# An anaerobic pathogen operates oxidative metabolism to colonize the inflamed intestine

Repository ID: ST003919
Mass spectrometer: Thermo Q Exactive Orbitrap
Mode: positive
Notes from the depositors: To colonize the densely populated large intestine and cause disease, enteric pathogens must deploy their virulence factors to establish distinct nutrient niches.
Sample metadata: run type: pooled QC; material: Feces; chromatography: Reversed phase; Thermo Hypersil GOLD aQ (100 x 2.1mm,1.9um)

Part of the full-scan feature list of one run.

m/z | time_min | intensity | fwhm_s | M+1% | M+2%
154.9902 | 24.10 | 9.8e5 | 2 | - | -
84.0812 | 24.11 | 6.5e6 | 3 | - | -
110.0199 | 24.11 | 3.3e6 | 1 | - | -
102.0339 | 24.11 | 8.0e5 | 3 | - | -
118.0861 | 24.12 | 1.9e6 | 3 | - | -
110.0199 | 24.12 | 3.5e6 | 3 | - | -
111.0201 | 24.12 | 1.0e6 | 2 | - | -
154.9902 | 24.13 | 9.9e5 | 2 | - | -
84.0812 | 24.14 | 6.1e6 | 2 | - | -
98.5122 | 24.14 | 2.6e6 | 4 | - | -
141.9586 | 24.14 | 7.9e5 | 3 | - | -
113.9636 | 24.15 | 1.2e6 | 5 | - | -
84.0812 | 24.16 | 6.1e6 | 1 | - | -
111.0201 | 24.16 | 9.2e5 | 3 | - | -
110.0200 | 24.16 | 2.8e6 | 2 | - | -
84.0812 | 24.17 | 5.8e6 | 1 | - | -
80.0497 | 24.17 | 1.1e6 | 2 | - | -
84.0812 | 24.18 | 6.0e6 | 2 | - | -
118.0861 | 24.18 | 2.0e6 | 2 | - | -
141.9586 | 24.18 | 8.4e5 | 3 | - | -
84.0812 | 24.20 | 5.8e6 | 1 | - | -
154.9902 | 24.20 | 9.7e5 | 3 | - | -
89.5070 | 24.21 | 1.0e6 | 2 | - | -
84.0812 | 24.21 | 5.9e6 | 1 | - | -
98.5122 | 24.21 | 2.8e6 | 2 | - | -
118.0861 | 24.21 | 1.9e6 | 2 | - | -
84.0812 | 24.22 | 6.0e6 | 1 | - | -
111.0201 | 24.22 | 8.4e5 | 3 | - | -
154.9902 | 24.23 | 1.0e6 | 5 | - | -
110.0199 | 24.24 | 3.6e6 | 1 | - | -
98.5122 | 24.24 | 2.8e6 | 3 | - | -
113.9636 | 24.24 | 1.4e6 | 8 | - | -
83.0608 | 24.25 | 1.8e6 | 3 | - | -
84.0812 | 24.26 | 6.9e6 | 2 | 0 | -
90.5262 | 24.26 | 1.0e6 | 9 | - | -
111.0201 | 24.26 | 8.8e5 | 2 | - | -
84.0812 | 24.27 | 6.2e6 | 1 | - | -
98.5122 | 24.27 | 2.9e6 | 2 | 0 | -
110.0199 | 24.28 | 3.8e6 | 3 | - | -
113.9636 | 24.30 | 1.5e6 | 6 | - | -
89.5070 | 24.30 | 1.2e6 | 6 | - | -
141.9586 | 24.30 | 9.2e5 | 6 | - | -
98.5122 | 24.30 | 2.9e6 | 2 | - | -
110.0199 | 24.31 | 3.7e6 | 2 | - | -
83.0608 | 24.31 | 1.7e6 | 2 | 1 | -
80.0498 | 24.31 | 9.8e5 | 5 | - | -
90.5262 | 24.31 | 9.6e5 | 1 | - | -
154.9902 | 24.31 | 1.2e6 | 1 | - | -
118.0861 | 24.31 | 1.9e6 | 2 | - | -
84.0812 | 24.32 | 6.6e6 | 2 | - | -
110.0199 | 24.32 | 3.0e6 | 1 | - | -
83.0608 | 24.32 | 1.4e6 | 2 | 1 | -
110.0199 | 24.33 | 3.2e6 | 1 | - | -
90.5262 | 24.33 | 8.8e5 | 3 | - | -
84.0812 | 24.34 | 6.3e6 | 3 | - | -
98.5122 | 24.34 | 3.3e6 | 3 | - | -
110.0199 | 24.34 | 3.2e6 | 1 | 1 | -
84.0812 | 24.35 | 5.6e6 | 2 | - | -
83.0608 | 24.37 | 1.4e6 | 2 | - | -
118.0861 | 24.37 | 2.2e6 | 4 | - | -
141.9587 | 24.37 | 1.0e6 | 3 | - | -
89.5070 | 24.38 | 1.0e6 | 2 | - | -
141.9587 | 24.40 | 1.0e6 | 3 | - | -
83.0609 | 24.40 | 1.6e6 | 3 | - | -
89.5070 | 24.41 | 1.2e6 | 2 | - | -
90.5262 | 24.41 | 8.6e5 | 4 | - | -
98.5122 | 24.42 | 3.2e6 | 5 | - | -
84.0812 | 24.42 | 6.1e6 | 1 | 5 | -
154.9902 | 24.42 | 1.1e6 | 3 | - | -
92.0372 | 24.42 | 7.8e5 | 3 | - | -
84.0812 | 24.43 | 6.0e6 | 1 | - | -
98.5122 | 24.43 | 3.0e6 | 2 | - | -
110.0199 | 24.44 | 3.4e6 | 1 | - | -
113.9636 | 24.44 | 1.6e6 | 2 | - | -
84.0812 | 24.44 | 6.2e6 | 2 | - | -
98.5122 | 24.44 | 3.1e6 | 2 | - | -
110.0199 | 24.45 | 3.5e6 | 1 | - | -
154.9902 | 24.45 | 1.1e6 | 2 | - | -
84.0812 | 24.46 | 6.5e6 | 1 | 6 | -
83.0609 | 24.47 | 1.8e6 | 3 | - | -
90.5262 | 24.47 | 8.9e5 | 4 | - | -
154.9903 | 24.47 | 1.3e6 | 3 | - | -
89.5070 | 24.48 | 1.2e6 | 4 | - | -
98.5122 | 24.49 | 3.2e6 | 3 | - | -
113.9636 | 24.49 | 1.8e6 | 3 | - | -
141.9587 | 24.49 | 1.1e6 | 5 | - | -
84.0812 | 24.49 | 6.9e6 | 2 | - | -
83.0608 | 24.50 | 1.6e6 | 5 | - | -
98.5122 | 24.51 | 3.2e6 | 2 | - | -
113.9636 | 24.51 | 1.8e6 | 3 | - | -
90.5262 | 24.51 | 8.5e5 | 2 | - | -
80.0498 | 24.51 | 8.6e5 | 7 | - | -
89.5071 | 24.52 | 1.2e6 | 1 | - | -
154.9902 | 24.52 | 1.1e6 | 1 | - | -
110.0200 | 24.53 | 3.0e6 | 1 | - | -
98.5122 | 24.54 | 3.3e6 | 2 | - | -
118.0861 | 24.54 | 2.0e6 | 3 | - | -
89.5070 | 24.55 | 1.2e6 | 2 | - | -
154.9902 | 24.55 | 1.2e6 | 3 | - | -
84.0812 | 24.55 | 6.7e6 | 4 | 6 | -
98.5122 | 24.56 | 3.5e6 | 3 | - | -
154.9902 | 24.59 | 1.2e6 | 1 | - | -
113.9636 | 24.59 | 1.8e6 | 5 | - | -
110.0199 | 24.60 | 3.7e6 | 2 | - | -
83.0608 | 24.60 | 1.6e6 | 2 | - | -
90.5262 | 24.60 | 8.7e5 | 6 | - | -
98.5122 | 24.61 | 3.6e6 | 2 | - | -
158.9614 | 24.61 | 9.4e5 | 4 | - | -
84.0812 | 24.61 | 6.7e6 | 1 | - | -
110.0199 | 24.63 | 3.9e6 | 2 | 1 | -
154.9902 | 24.63 | 1.3e6 | 4 | - | -
84.0812 | 24.63 | 6.9e6 | 2 | - | -
83.0608 | 24.63 | 1.7e6 | 3 | - | -
84.0812 | 24.64 | 6.7e6 | 1 | - | -
113.9636 | 24.64 | 1.8e6 | 3 | - | -
90.5262 | 24.64 | 8.7e5 | 7 | - | -
84.0812 | 24.65 | 6.9e6 | 1 | - | -
89.5070 | 24.65 | 1.3e6 | 2 | - | -
141.9587 | 24.66 | 1.2e6 | 10 | - | -
113.9636 | 24.67 | 1.9e6 | 2 | - | -
118.0861 | 24.67 | 1.8e6 | 2 | - | -
98.5122 | 24.67 | 3.6e6 | 2 | - | -
158.9614 | 24.67 | 1.1e6 | 4 | - | -
83.0608 | 24.68 | 1.4e6 | 1 | - | -
118.0861 | 24.68 | 2.2e6 | 2 | - | -
110.0199 | 24.69 | 3.8e6 | 3 | - | -
84.0812 | 24.69 | 6.8e6 | 2 | - | -
113.9636 | 24.69 | 2.0e6 | 2 | - | -
182.9852 | 24.71 | 2.4e6 | 119 | - | -
98.5122 | 24.72 | 3.4e6 | 2 | - | -
154.9902 | 24.72 | 1.3e6 | 1 | 5 | -
158.9614 | 24.72 | 1.1e6 | 3 | - | -
89.5070 | 24.72 | 1.2e6 | 5 | - | -
113.9636 | 24.74 | 1.9e6 | 4 | - | -
83.0608 | 24.74 | 1.5e6 | 4 | - | -
110.0200 | 24.76 | 3.6e6 | 2 | - | -
158.9614 | 24.76 | 1.2e6 | 2 | - | -
154.9902 | 24.76 | 1.2e6 | 1 | - | -
90.5262 | 24.76 | 8.4e5 | 2 | - | -
84.0812 | 24.78 | 7.3e6 | 2 | - | -
113.9636 | 24.78 | 2.0e6 | 1 | - | -
83.0608 | 24.78 | 1.6e6 | 2 | - | -
110.0199 | 24.79 | 3.6e6 | 2 | - | -
84.0812 | 24.79 | 6.9e6 | 1 | 7 | -
113.9636 | 24.80 | 2.1e6 | 7 | - | -
98.5122 | 24.80 | 3.6e6 | 3 | - | -
90.5262 | 24.80 | 8.8e5 | 4 | - | -
89.5070 | 24.81 | 1.2e6 | 2 | - | -
84.0812 | 24.81 | 7.1e6 | 2 | - | -
84.0812 | 24.82 | 7.5e6 | 1 | - | -
83.0609 | 24.82 | 1.6e6 | 3 | - | -
154.9902 | 24.82 | 1.3e6 | 7 | - | -
84.0813 | 24.83 | 6.6e6 | 1 | - | -
84.0812 | 24.84 | 7.3e6 | 3 | - | -
110.0199 | 24.84 | 3.6e6 | 4 | - | -
83.0609 | 24.84 | 1.6e6 | 2 | - | -
98.5122 | 24.85 | 3.6e6 | 4 | - | -
110.0200 | 24.85 | 3.2e6 | 1 | - | -
118.0861 | 24.86 | 2.1e6 | 6 | - | -
90.5262 | 24.86 | 8.3e5 | 5 | - | -
89.5070 | 24.86 | 1.1e6 | 2 | - | -
83.0608 | 24.87 | 1.4e6 | 2 | - | -
158.9614 | 24.88 | 1.4e6 | 7 | - | -
141.9587 | 24.88 | 1.3e6 | 7 | - | -
98.5122 | 24.89 | 3.3e6 | 2 | - | -
84.0812 | 24.90 | 6.7e6 | 2 | 0 | -
158.9613 | 24.90 | 1.5e6 | 2 | - | -
118.0861 | 24.91 | 2.2e6 | 3 | - | -
84.0812 | 24.91 | 6.8e6 | 3 | 0 | -
83.0608 | 24.91 | 1.5e6 | 2 | - | -
154.9902 | 24.91 | 1.2e6 | 7 | - | -
84.0812 | 24.92 | 6.5e6 | 1 | - | -
118.0862 | 24.92 | 2.1e6 | 2 | - | -
113.9636 | 24.92 | 1.9e6 | 3 | - | -
98.5122 | 24.93 | 3.2e6 | 3 | - | -
89.5070 | 24.93 | 1.1e6 | 2 | - | -
84.0812 | 24.94 | 7.1e6 | 1 | - | -
89.5070 | 24.95 | 1.0e6 | 1 | - | -
84.0812 | 24.95 | 7.6e6 | 2 | - | -
110.0199 | 24.95 | 3.5e6 | 1 | - | -
83.0608 | 24.95 | 1.5e6 | 3 | - | -
89.5070 | 24.95 | 1.1e6 | 1 | - | -
98.5122 | 24.97 | 3.4e6 | 4 | - | -
141.9586 | 24.97 | 1.2e6 | 3 | - | -
158.9613 | 24.98 | 1.6e6 | 4 | - | -
84.0812 | 24.99 | 7.6e6 | 2 | - | -
89.5070 | 24.99 | 1.1e6 | 2 | - | -
110.0199 | 24.99 | 3.1e6 | 1 | - | -
90.5262 | 25.00 | 8.2e5 | 5 | - | -
110.0199 | 25.00 | 3.1e6 | 1 | - | -
98.5122 | 25.00 | 3.1e6 | 3 | - | -
84.0812 | 25.01 | 7.4e6 | 3 | - | -
110.0200 | 25.01 | 2.8e6 | 1 | - | -
158.9614 | 25.01 | 1.6e6 | 2 | - | -
89.5070 | 25.02 | 1.2e6 | 1 | - | -
113.9636 | 25.02 | 2.0e6 | 6 | - | -
83.0608 | 25.03 | 1.3e6 | 3 | - | -
118.0861 | 25.04 | 2.2e6 | 1 | - | -
84.0812 | 25.06 | 6.8e6 | 1 | - | -
141.9587 | 25.06 | 1.3e6 | 7 | - | -
83.0609 | 25.06 | 1.3e6 | 2 | - | -
154.9902 | 25.07 | 1.2e6 | 10 | - | -
89.5071 | 25.07 | 1.0e6 | 3 | - | -
98.5123 | 25.07 | 3.3e6 | 2 | - | -
98.5122 | 25.08 | 3.2e6 | 1 | - | -
118.0861 | 25.09 | 2.2e6 | 6 | - | -
84.0812 | 25.09 | 7.0e6 | 2 | - | -
83.0609 | 25.09 | 1.3e6 | 2 | - | -
84.0812 | 25.10 | 7.3e6 | 2 | - | -
113.9636 | 25.10 | 2.0e6 | 3 | - | -
110.0199 | 25.10 | 2.7e6 | 4 | - | -
83.0609 | 25.10 | 1.3e6 | 3 | - | -
84.0812 | 25.11 | 6.6e6 | 1 | - | -
98.5122 | 25.12 | 3.0e6 | 2 | - | -
90.5262 | 25.12 | 8.1e5 | 3 | - | -
141.9587 | 25.12 | 1.3e6 | 4 | - | -
89.5071 | 25.12 | 1.1e6 | 3 | - | -
113.9636 | 25.13 | 1.8e6 | 2 | - | -
84.0812 | 25.15 | 7.4e6 | 3 | 6 | -
98.5122 | 25.15 | 3.1e6 | 2 | - | -
90.5262 | 25.16 | 7.8e5 | 1 | - | -
84.0812 | 25.17 | 7.5e6 | 3 | 0 | -
110.0200 | 25.17 | 2.6e6 | 1 | - | -
154.9903 | 25.19 | 1.2e6 | 4 | - | -
110.0199 | 25.19 | 2.4e6 | 2 | - | -
113.9636 | 25.20 | 1.9e6 | 2 | - | -
158.9614 | 25.20 | 1.7e6 | 1 | - | -
141.9587 | 25.20 | 1.4e6 | 3 | - | -
98.5122 | 25.21 | 3.3e6 | 4 | - | -
113.9637 | 25.21 | 2.0e6 | 2 | - | -
84.0812 | 25.22 | 7.2e6 | 1 | 6 | -
118.0862 | 25.22 | 2.2e6 | 5 | - | -
141.9587 | 25.23 | 1.3e6 | 2 | - | -
118.0862 | 25.23 | 2.1e6 | 2 | - | -
84.0812 | 25.24 | 7.7e6 | 1 | - | -
83.0608 | 25.26 | 1.2e6 | 1 | - | -
84.0812 | 25.26 | 7.2e6 | 1 | 0 | -
98.5122 | 25.26 | 3.1e6 | 2 | - | -
158.9614 | 25.26 | 1.7e6 | 3 | - | -
89.5070 | 25.26 | 9.6e5 | 2 | - | -
90.5262 | 25.27 | 8.2e5 | 2 | - | -
98.5122 | 25.27 | 3.0e6 | 2 | - | -
141.9587 | 25.27 | 1.3e6 | 5 | - | -
110.0199 | 25.28 | 2.6e6 | 2 | - | -
89.5070 | 25.28 | 9.6e5 | 1 | - | -
118.0861 | 25.28 | 2.2e6 | 3 | - | -
154.9902 | 25.29 | 1.0e6 | 3 | - | -
154.9902 | 25.30 | 1.0e6 | 3 | - | -
110.0199 | 25.31 | 2.6e6 | 3 | - | -
84.0812 | 25.32 | 7.9e6 | 4 | - | -
113.9636 | 25.32 | 2.0e6 | 3 | - | -
98.5122 | 25.33 | 3.0e6 | 1 | - | -
118.0861 | 25.33 | 2.1e6 | 2 | - | -
84.0812 | 25.33 | 8.1e6 | 2 | - | -
98.5122 | 25.34 | 3.3e6 | 1 | - | -
113.9637 | 25.34 | 1.8e6 | 2 | - | -
89.5070 | 25.34 | 9.6e5 | 4 | - | -
90.5262 | 25.34 | 8.5e5 | 2 | - | -
84.0812 | 25.35 | 8.1e6 | 1 | - | -
98.5123 | 25.35 | 2.5e6 | 2 | - | -
110.0200 | 25.36 | 2.5e6 | 3 | - | -
118.0862 | 25.36 | 2.4e6 | 1 | - | -
89.5071 | 25.37 | 9.1e5 | 3 | - | -
90.5262 | 25.37 | 7.8e5 | 4 | - | -
113.9636 | 25.39 | 1.8e6 | 1 | - | -
158.9614 | 25.39 | 1.7e6 | 11 | - | -
118.0861 | 25.40 | 2.4e6 | 4 | - | -
110.0199 | 25.41 | 2.1e6 | 6 | - | -
141.9587 | 25.42 | 1.4e6 | 16 | - | -
113.9636 | 25.43 | 1.7e6 | 1 | - | -
84.0812 | 25.43 | 7.4e6 | 3 | 0 | -
83.0609 | 25.43 | 1.1e6 | 5 | - | -
118.0862 | 25.44 | 2.4e6 | 3 | - | -
89.5071 | 25.44 | 8.0e5 | 5 | - | -
113.9636 | 25.45 | 1.7e6 | 2 | - | -
84.0812 | 25.46 | 7.6e6 | 1 | - | -
98.5122 | 25.46 | 2.8e6 | 2 | - | -
84.0812 | 25.47 | 7.8e6 | 3 | - | -
118.0861 | 25.47 | 2.3e6 | 1 | - | -
113.9636 | 25.47 | 1.8e6 | 2 | - | -
98.5122 | 25.48 | 2.8e6 | 2 | - | -
118.0861 | 25.49 | 2.3e6 | 1 | - | -
84.0812 | 25.50 | 7.0e6 | 1 | - | -
118.0862 | 25.51 | 2.3e6 | 1 | - | -
84.0812 | 25.51 | 8.0e6 | 2 | - | -
83.0609 | 25.51 | 1.3e6 | 16 | - | -
110.0199 | 25.52 | 2.4e6 | 2 | - | -
154.9902 | 25.52 | 9.2e5 | 7 | - | -
90.5262 | 25.52 | 8.1e5 | 4 | - | -
98.5122 | 25.53 | 2.7e6 | 1 | - | -
113.9636 | 25.53 | 1.9e6 | 4 | - | -
84.0812 | 25.53 | 7.4e6 | 3 | - | -
118.0861 | 25.54 | 2.3e6 | 1 | - | -
110.0199 | 25.55 | 2.2e6 | 2 | - | -
118.0862 | 25.57 | 2.3e6 | 2 | - | -
113.9636 | 25.57 | 1.8e6 | 2 | - | -
84.0812 | 25.59 | 7.6e6 | 2 | - | -
154.9902 | 25.59 | 8.5e5 | 4 | - | -
98.5122 | 25.61 | 2.8e6 | 3 | - | -
110.0199 | 25.62 | 1.8e6 | 3 | - | -
113.9636 | 25.63 | 1.8e6 | 6 | - | -
84.0812 | 25.64 | 7.7e6 | 1 | - | -
118.0861 | 25.64 | 2.3e6 | 3 | - | -
98.5122 | 25.65 | 2.7e6 | 6 | - | -
84.0812 | 25.65 | 7.9e6 | 3 | - | -
110.0199 | 25.65 | 1.8e6 | 1 | - | -
154.9902 | 25.69 | 7.9e5 | 11 | - | -
113.9636 | 25.69 | 1.8e6 | 5 | - | -
84.0812 | 25.70 | 7.6e6 | 1 | 0 | -
98.5122 | 25.70 | 2.7e6 | 4 | - | -
84.0812 | 25.71 | 8.3e6 | 1 | 0 | -
158.9614 | 25.71 | 1.7e6 | 14 | - | -
110.0199 | 25.71 | 1.5e6 | 4 | - | -
84.0812 | 25.72 | 7.2e6 | 1 | - | -
118.0861 | 25.73 | 2.4e6 | 5 | 6 | -
84.0812 | 25.74 | 7.5e6 | 2 | - | -
84.0812 | 25.75 | 7.1e6 | 1 | - | -
98.5122 | 25.76 | 2.3e6 | 1 | - | -
110.0199 | 25.77 | 1.5e6 | 4 | - | -
98.5122 | 25.78 | 2.4e6 | 1 | - | -
84.0812 | 25.79 | 7.9e6 | 3 | - | -
113.9636 | 25.79 | 1.6e6 | 4 | - | -
84.0812 | 25.80 | 7.3e6 | 1 | - | -
118.0862 | 25.80 | 2.3e6 | 2 | - | -
118.0861 | 25.81 | 2.4e6 | 2 | - | -
84.0812 | 25.82 | 8.1e6 | 2 | 0 | -
98.5122 | 25.82 | 2.1e6 | 2 | - | -
98.5122 | 25.83 | 2.4e6 | 2 | - | -
113.9636 | 25.83 | 1.6e6 | 8 | - | -
84.0812 | 25.83 | 8.0e6 | 1 | 0 | -
84.0812 | 25.84 | 8.1e6 | 2 | 0 | -
84.0812 | 25.86 | 7.6e6 | 1 | - | -
84.0812 | 25.87 | 7.8e6 | 1 | - | -
98.5122 | 25.87 | 2.5e6 | 6 | - | -
110.0199 | 25.88 | 1.5e6 | 3 | - | -
118.0861 | 25.89 | 2.5e6 | 4 | - | -
84.0812 | 25.91 | 7.9e6 | 2 | - | -
110.0199 | 25.91 | 1.2e6 | 3 | - | -
84.0812 | 25.93 | 7.1e6 | 2 | - | -
84.0812 | 25.94 | 7.9e6 | 2 | - | -
113.9636 | 25.96 | 1.6e6 | 3 | - | -
84.0812 | 25.97 | 6.9e6 | 1 | - | -
98.5122 | 25.97 | 2.2e6 | 1 | - | -
118.0861 | 25.97 | 2.3e6 | 1 | - | -
84.0812 | 25.98 | 8.0e6 | 1 | - | -
98.5122 | 25.98 | 2.2e6 | 4 | - | -
110.0199 | 25.98 | 1.2e6 | 5 | - | -
83.0608 | 25.98 | 8.9e5 | 4 | - | -
84.0812 | 25.99 | 7.9e6 | 1 | - | -
118.0861 | 26.00 | 2.5e6 | 2 | - | -
158.9613 | 26.01 | 1.5e6 | 8 | - | -
84.0812 | 26.01 | 7.9e6 | 2 | - | -
110.0199 | 26.04 | 1.1e6 | 6 | - | -
118.0861 | 26.04 | 2.5e6 | 4 | - | -
84.0812 | 26.05 | 7.9e6 | 1 | 0 | -
158.9613 | 26.08 | 1.5e6 | 6 | - | -
84.0812 | 26.08 | 7.9e6 | 1 | - | -
113.9636 | 26.08 | 1.3e6 | 2 | - | -
84.0812 | 26.09 | 7.5e6 | 1 | - | -
118.0861 | 26.10 | 2.5e6 | 2 | - | -
98.5122 | 26.10 | 1.9e6 | 2 | - | -
118.0861 | 26.12 | 2.5e6 | 5 | - | -
98.5122 | 26.12 | 1.8e6 | 2 | - | -
113.9636 | 26.13 | 1.2e6 | 3 | - | -
84.0812 | 26.16 | 8.4e6 | 2 | - | -
84.0812 | 26.17 | 8.3e6 | 1 | - | -
113.9636 | 26.17 | 1.2e6 | 2 | - | -
110.0199 | 26.17 | 9.4e5 | 3 | - | -
98.5122 | 26.17 | 1.6e6 | 2 | - | -
113.9636 | 26.19 | 1.3e6 | 3 | - | -
110.0199 | 26.19 | 8.8e5 | 2 | - | -
158.9614 | 26.19 | 1.4e6 | 8 | - | -
84.0812 | 26.20 | 7.8e6 | 1 | - | -
84.0812 | 26.21 | 8.2e6 | 2 | - | -
98.5121 | 26.22 | 1.8e6 | 2 | - | -
118.0861 | 26.24 | 2.6e6 | 3 | - | -
84.0812 | 26.25 | 8.2e6 | 2 | - | -
84.0812 | 26.26 | 7.7e6 | 1 | - | -
98.5122 | 26.26 | 2.0e6 | 2 | - | -
113.9636 | 26.26 | 1.3e6 | 3 | - | -
141.9587 | 26.26 | 1.0e6 | 19 | - | -
118.0861 | 26.27 | 2.7e6 | 2 | - | -
98.5122 | 26.27 | 1.9e6 | 2 | - | -
84.0812 | 26.29 | 8.0e6 | 2 | 0 | -
118.0861 | 26.29 | 2.5e6 | 1 | - | -
113.9636 | 26.32 | 1.3e6 | 3 | - | -
110.0199 | 26.32 | 8.0e5 | 7 | - | -
98.5123 | 26.34 | 1.7e6 | 1 | - | -
113.9637 | 26.34 | 1.2e6 | 1 | - | -
83.0609 | 26.34 | 8.3e5 | 6 | - | -
113.9636 | 26.34 | 1.3e6 | 1 | - | -
110.0200 | 26.34 | 7.8e5 | 2 | - | -
118.0861 | 26.35 | 2.5e6 | 3 | - | -
158.9614 | 26.36 | 1.4e6 | 6 | - | -
84.0812 | 26.37 | 8.3e6 | 2 | 6 | -
118.0862 | 26.37 | 2.6e6 | 3 | - | -
84.0813 | 26.39 | 7.5e6 | 1 | - | -
84.0812 | 26.41 | 7.7e6 | 2 | 0 | -
98.5122 | 26.42 | 1.8e6 | 2 | - | -
118.0862 | 26.43 | 2.6e6 | 4 | - | -
